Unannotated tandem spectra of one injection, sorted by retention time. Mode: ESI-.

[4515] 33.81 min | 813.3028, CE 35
[427.200, 5]
[444.745, 12]
[445.363, 100]
[738.988, 3]
[756.108, 3]
[794.305, 3]
[795.463, 4]

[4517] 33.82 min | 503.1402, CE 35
[323.227, 3]
[336.264, 3]
[341.229, 9]
[371.145, 4]
[383.242, 8]
[387.457, 7]
[397.208, 8]
[413.201, 3]
[417.191, 5]
[443.301, 6]
[457.308, 100]
[459.303, 4]
[467.406, 14]
[485.148, 16]

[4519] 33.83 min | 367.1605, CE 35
[161.015, 10]
[235.095, 100]

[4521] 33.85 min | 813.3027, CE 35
[445.227, 100]
[531.370, 3]
[565.131, 3]
[691.300, 5]
[697.526, 6]
[750.217, 3]
[769.507, 10]
[777.451, 5]
[795.554, 4]

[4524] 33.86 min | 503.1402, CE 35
[217.186, 3]
[322.918, 4]
[341.210, 16]
[413.134, 4]
[421.382, 3]
[457.256, 100]
[459.338, 15]
[467.306, 8]
[485.300, 12]

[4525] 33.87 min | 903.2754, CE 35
[445.238, 100]

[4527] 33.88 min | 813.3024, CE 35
[445.256, 100]
[794.478, 5]

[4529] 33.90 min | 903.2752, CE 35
[445.208, 100]

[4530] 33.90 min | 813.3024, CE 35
[277.059, 14]
[294.210, 4]
[348.143, 5]
[355.369, 8]
[356.083, 11]
[378.354, 4]
[401.185, 11]
[425.287, 10]
[430.712, 12]
[437.306, 8]
[439.086, 12]
[445.105, 49]
[446.283, 100]
[450.996, 6]
[486.294, 5]
[489.471, 10]
[491.146, 10]
[593.464, 10]
[607.290, 5]
[608.637, 6]
[610.492, 3]
[638.257, 7]
[648.287, 6]
[652.397, 8]
[682.070, 4]
[722.681, 13]
[727.966, 8]
[748.900, 9]
[769.410, 16]
[770.978, 13]
[778.359, 10]
[779.337, 15]
[783.198, 22]
[784.801, 6]
[796.205, 70]
[796.823, 9]

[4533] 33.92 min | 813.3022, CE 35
[445.288, 100]
[446.365, 7]
[523.586, 4]
[567.417, 6]
[633.142, 5]
[660.450, 4]
[697.807, 4]
[707.242, 4]
[734.143, 3]
[778.559, 3]
[795.280, 3]
[796.503, 4]

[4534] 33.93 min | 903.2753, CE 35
[445.191, 100]

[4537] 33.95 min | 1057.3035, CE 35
[565.075, 57]
[607.235, 27]
[717.625, 9]
[833.562, 21]
[859.373, 29]
[895.339, 19]
[991.901, 100]
[1013.580, 76]
[1021.451, 26]
[1039.216, 11]

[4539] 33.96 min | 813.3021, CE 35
[445.278, 100]

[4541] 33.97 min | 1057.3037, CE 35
[400.039, 32]
[430.961, 33]
[445.003, 53]
[560.358, 14]
[563.164, 17]
[619.688, 37]
[748.307, 78]
[937.570, 25]
[970.884, 22]
[995.248, 37]
[1012.596, 53]
[1039.339, 75]
[1042.499, 100]

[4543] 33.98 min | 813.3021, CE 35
[307.022, 11]
[311.057, 6]
[356.365, 4]
[369.120, 6]
[383.210, 4]
[446.176, 33]
[455.991, 10]
[467.484, 7]
[483.365, 6]
[491.531, 6]
[523.324, 5]
[591.367, 4]
[631.281, 7]
[635.465, 8]
[665.750, 4]
[675.291, 3]
[683.397, 17]
[725.507, 16]
[738.799, 6]
[771.468, 5]
[779.497, 11]
[796.449, 8]
[797.438, 100]

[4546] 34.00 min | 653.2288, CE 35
[283.045, 19]
[491.182, 3]
[567.404, 4]
[609.273, 100]
[635.352, 4]

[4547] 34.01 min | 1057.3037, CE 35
[567.266, 19]
[573.242, 42]
[633.448, 35]
[703.431, 47]
[755.086, 15]
[864.492, 33]
[1038.594, 100]
[1039.316, 13]

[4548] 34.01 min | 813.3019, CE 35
[254.291, 5]
[285.192, 6]
[311.039, 9]
[331.078, 6]
[334.983, 8]
[351.088, 15]
[360.020, 6]
[372.011, 8]
[430.301, 4]
[438.212, 6]
[445.393, 36]
[447.033, 28]
[457.243, 6]
[461.352, 4]
[483.247, 5]
[491.091, 4]
[499.067, 9]
[514.467, 5]
[551.329, 15]
[579.402, 5]
[603.972, 9]
[639.183, 54]
[651.115, 5]
[681.387, 17]
[693.378, 5]
[695.370, 9]
[699.579, 9]
[729.431, 21]
[769.578, 23]
[770.342, 5]
[771.374, 21]
[773.229, 4]
[779.393, 14]
[781.477, 17]
[797.501, 100]
[799.629, 4]

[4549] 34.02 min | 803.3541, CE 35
[231.102, 15]
[258.088, 22]
[284.992, 57]
[317.167, 9]
[345.015, 23]
[355.986, 15]
[363.423, 13]
[390.982, 56]
[434.972, 11]
[445.307, 100]
[460.513, 51]
[465.276, 21]
[467.562, 83]
[479.480, 46]
[483.228, 40]
[485.496, 24]
[537.445, 9]
[547.130, 30]
[553.684, 49]
[567.430, 41]
[608.381, 21]
[637.535, 13]
[641.321, 71]
[642.474, 20]
[647.400, 17]
[671.484, 36]
[672.627, 50]
[681.502, 34]
[685.573, 27]
[716.230, 24]
[758.262, 47]
[759.542, 24]
[763.566, 71]
[769.188, 38]
[784.222, 14]
[785.406, 100]

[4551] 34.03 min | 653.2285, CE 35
[283.168, 13]
[605.555, 3]
[609.222, 100]
[635.378, 4]

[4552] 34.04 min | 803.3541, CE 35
[256.836, 35]
[293.887, 12]
[299.306, 24]
[321.196, 15]
[331.140, 23]
[345.068, 29]
[367.234, 50]
[375.395, 16]
[380.271, 18]
[390.947, 18]
[435.011, 19]
[445.275, 100]
[446.391, 21]
[461.171, 14]
[464.388, 12]
[467.173, 11]
[475.247, 12]
[553.305, 67]
[555.490, 18]
[609.383, 13]
[623.250, 15]
[627.489, 16]
[641.539, 35]
[653.043, 32]
[661.422, 26]
[679.309, 48]
[681.354, 17]
[707.059, 23]
[713.428, 26]
[729.456, 18]
[758.698, 77]
[759.487, 63]
[781.836, 14]
[783.435, 27]
[785.138, 93]
[785.841, 24]

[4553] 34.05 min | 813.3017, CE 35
[341.131, 14]
[369.291, 11]
[393.265, 3]
[445.510, 4]
[447.209, 38]
[449.082, 13]
[472.999, 6]
[489.412, 8]
[503.285, 6]
[507.048, 3]
[527.293, 6]
[585.518, 3]
[621.299, 16]
[635.434, 8]
[640.830, 6]
[647.043, 7]
[651.351, 18]
[659.166, 8]
[681.205, 4]
[683.550, 9]
[685.973, 7]
[698.419, 5]
[724.311, 10]
[743.376, 12]
[751.559, 6]
[754.894, 12]
[768.870, 8]
[770.745, 3]
[771.368, 46]
[779.228, 16]
[781.087, 6]
[784.115, 10]
[784.991, 3]
[796.696, 43]
[797.530, 100]

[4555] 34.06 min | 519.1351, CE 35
[192.962, 8]
[194.871, 24]
[221.162, 34]
[231.104, 8]
[246.957, 39]
[248.132, 30]
[275.109, 15]
[289.220, 12]
[325.333, 43]
[342.852, 3]
[353.337, 20]
[355.139, 5]
[357.126, 14]
[359.378, 14]
[371.320, 5]
[385.041, 4]
[405.265, 13]
[413.170, 5]
[415.288, 5]
[429.119, 5]
[439.241, 4]
[445.374, 45]
[447.283, 20]
[457.336, 94]
[459.132, 31]
[461.092, 15]
[475.321, 6]
[481.402, 7]
[482.372, 4]
[501.280, 100]

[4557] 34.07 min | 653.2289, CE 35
[283.000, 9]
[465.360, 3]
[481.002, 7]
[522.191, 4]
[567.377, 17]
[593.290, 11]
[609.292, 100]
[617.689, 3]

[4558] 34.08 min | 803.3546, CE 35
[269.113, 36]
[316.149, 6]
[317.394, 6]
[345.299, 23]
[354.986, 9]
[357.197, 18]
[367.146, 8]
[390.999, 33]
[391.755, 6]
[435.214, 18]
[445.417, 61]
[449.208, 7]
[451.358, 15]
[467.434, 43]
[479.310, 18]
[485.208, 18]
[487.162, 13]
[492.381, 26]
[517.437, 22]
[532.478, 15]
[541.032, 26]
[553.336, 14]
[554.238, 9]
[641.245, 31]
[670.012, 21]
[679.289, 24]
[681.171, 16]
[696.764, 17]
[739.492, 8]
[754.487, 32]
[759.238, 100]
[767.315, 35]
[773.672, 7]
[781.456, 12]
[784.848, 21]
[785.542, 13]

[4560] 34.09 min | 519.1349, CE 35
[235.061, 5]
[291.187, 11]
[337.366, 7]
[343.330, 58]
[357.283, 10]
[387.218, 48]
[433.510, 7]
[439.372, 4]
[445.305, 9]
[457.301, 20]
[459.447, 27]
[461.357, 23]
[475.273, 87]
[481.432, 4]
[482.320, 15]
[487.067, 6]
[501.288, 100]

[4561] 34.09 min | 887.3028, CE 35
[400.945, 10]
[424.100, 6]
[433.336, 6]
[440.806, 10]
[445.183, 13]
[449.714, 6]
[453.705, 9]
[457.373, 30]
[469.241, 22]
[482.126, 5]
[489.150, 30]
[499.231, 10]
[500.469, 21]
[529.268, 7]
[603.469, 32]
[613.122, 12]
[617.477, 7]
[629.317, 14]
[681.336, 17]
[689.615, 4]
[715.205, 3]
[725.123, 5]
[735.170, 7]
[761.174, 7]
[769.177, 8]
[801.277, 100]
[815.668, 6]
[840.994, 23]
[843.116, 44]
[856.764, 62]
[869.359, 20]

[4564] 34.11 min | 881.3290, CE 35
[291.242, 16]
[461.055, 4]
[479.435, 10]
[529.049, 22]
[605.210, 4]
[630.868, 8]
[706.389, 10]
[741.137, 21]
[773.477, 9]
[801.799, 100]
[819.680, 4]
[821.546, 4]
[836.752, 16]
[847.568, 8]
[849.722, 15]
[862.254, 22]
[863.235, 19]

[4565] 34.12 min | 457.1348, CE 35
[162.989, 100]
[205.043, 11]
[325.059, 5]
[411.037, 8]

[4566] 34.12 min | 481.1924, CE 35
[160.936, 4]
[191.109, 6]
[201.137, 6]
[221.008, 7]
[287.242, 4]
[305.195, 6]
[310.916, 37]
[319.349, 3]
[345.323, 5]
[349.285, 22]
[364.319, 28]
[365.291, 9]
[391.313, 8]
[409.261, 13]
[419.452, 3]
[421.299, 11]
[435.126, 100]
[437.090, 8]
[462.360, 8]
[463.282, 19]

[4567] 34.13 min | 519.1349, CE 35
[180.902, 7]
[321.130, 7]
[337.201, 4]
[339.034, 4]
[343.315, 11]
[353.291, 4]
[355.075, 4]
[357.068, 18]
[383.093, 6]
[401.062, 6]
[417.193, 4]
[421.418, 14]
[429.112, 15]
[445.291, 30]
[457.207, 20]
[459.204, 8]
[473.186, 4]
[475.305, 22]
[477.044, 11]
[483.528, 4]
[489.288, 6]
[490.912, 7]
[501.257, 100]

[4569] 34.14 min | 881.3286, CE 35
[284.751, 12]
[413.337, 6]
[423.285, 7]
[435.355, 63]
[437.381, 34]
[553.193, 30]
[564.986, 19]
[571.297, 37]
[605.642, 9]
[611.418, 31]
[612.535, 100]
[773.515, 27]
[775.487, 15]
[814.914, 34]
[818.437, 6]
[821.529, 52]
[837.541, 29]
[845.305, 32]
[850.660, 50]
[851.696, 12]
[856.552, 11]
[863.025, 11]
[866.068, 47]

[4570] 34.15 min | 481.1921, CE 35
[157.024, 4]
[174.979, 4]
[220.804, 6]
[293.342, 5]
[305.046, 4]
[311.074, 34]
[319.004, 4]
[347.076, 5]
[349.261, 13]
[363.305, 8]
[364.267, 22]
[365.213, 5]
[391.277, 5]
[401.245, 4]
[409.257, 11]
[421.239, 7]
[434.657, 12]
[435.257, 100]
[437.357, 4]
[445.174, 4]
[462.379, 13]
[463.277, 15]

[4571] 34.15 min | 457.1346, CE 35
[162.978, 100]
[205.076, 10]
[325.212, 4]
[411.288, 4]

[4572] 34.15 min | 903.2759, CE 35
[445.218, 100]
[446.234, 3]

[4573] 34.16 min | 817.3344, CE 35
[286.052, 9]
[296.102, 25]
[310.696, 16]
[338.146, 18]
[371.423, 11]
[429.188, 43]
[449.467, 76]
[457.271, 53]
[466.845, 7]
[473.190, 12]
[474.799, 18]
[509.400, 28]
[569.448, 25]
[620.460, 8]
[629.528, 11]
[632.107, 21]
[633.415, 12]
[639.206, 14]
[640.537, 18]
[641.700, 34]
[643.561, 30]
[656.203, 11]
[675.550, 11]
[685.433, 15]
[695.439, 24]
[701.208, 11]
[705.670, 27]
[729.364, 30]
[730.915, 20]
[737.245, 6]
[751.502, 16]
[769.235, 16]
[773.379, 77]
[782.411, 8]
[785.088, 10]
[799.438, 100]

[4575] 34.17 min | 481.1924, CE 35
[293.063, 5]
[311.019, 30]
[349.298, 8]
[363.294, 3]
[364.211, 8]
[365.269, 4]
[409.275, 8]
[421.194, 4]
[435.141, 100]
[462.221, 4]
[463.306, 9]

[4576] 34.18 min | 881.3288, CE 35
[318.018, 6]
[416.450, 12]
[435.160, 42]
[445.432, 50]
[510.159, 7]
[513.552, 17]
[658.478, 35]
[659.509, 19]
[684.635, 48]
[705.487, 15]
[717.721, 10]
[747.539, 31]
[748.168, 20]
[749.640, 14]
[795.607, 12]
[837.389, 8]
[844.648, 25]
[847.268, 28]
[850.622, 13]
[857.040, 24]
[858.935, 7]
[861.909, 36]
[865.837, 57]
[866.623, 28]
[872.033, 100]

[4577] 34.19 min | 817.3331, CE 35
[296.359, 5]
[311.032, 59]
[314.247, 8]
[359.403, 10]
[381.223, 10]
[445.129, 22]
[447.419, 16]
[449.729, 21]
[475.239, 10]
[479.694, 16]
[488.952, 5]
[499.261, 9]
[515.302, 11]
[529.303, 10]
[540.958, 22]
[543.174, 8]
[581.111, 36]
[585.023, 16]
[593.479, 13]
[611.404, 11]
[613.561, 27]
[625.079, 40]
[631.498, 17]
[635.666, 4]
[639.464, 13]
[641.287, 30]
[647.397, 26]
[657.769, 23]
[667.418, 11]
[695.652, 16]
[725.078, 31]
[737.247, 23]
[755.158, 12]
[769.197, 15]
[773.313, 51]
[799.210, 100]

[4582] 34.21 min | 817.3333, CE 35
[256.760, 15]
[275.294, 14]
[283.171, 20]
[285.183, 20]
[310.939, 30]
[419.279, 26]
[445.066, 52]
[447.403, 59]
[449.020, 29]
[467.396, 25]
[486.340, 26]
[515.797, 18]
[523.086, 100]
[557.390, 82]
[568.647, 19]
[609.612, 17]
[611.204, 70]
[630.920, 32]
[639.298, 31]
[640.367, 99]
[649.066, 25]
[663.224, 21]
[685.582, 18]
[686.496, 69]
[692.661, 17]
[695.119, 42]
[703.112, 21]
[723.445, 41]
[729.574, 42]
[759.866, 28]
[769.393, 35]
[773.283, 77]
[781.408, 62]
[785.852, 81]
[798.584, 38]
[799.333, 74]

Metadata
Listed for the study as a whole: Petroselinum crispum, blank sample
Instrument: LTQ-FT (Thermo Fisher Scientific)
This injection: tissue: shoot; organism: Petroselinum crispum; cultivar: Paramount; treatment: cultivation shelf grown, 15N labeled
Study: LC-MS analysis of parsley
Repository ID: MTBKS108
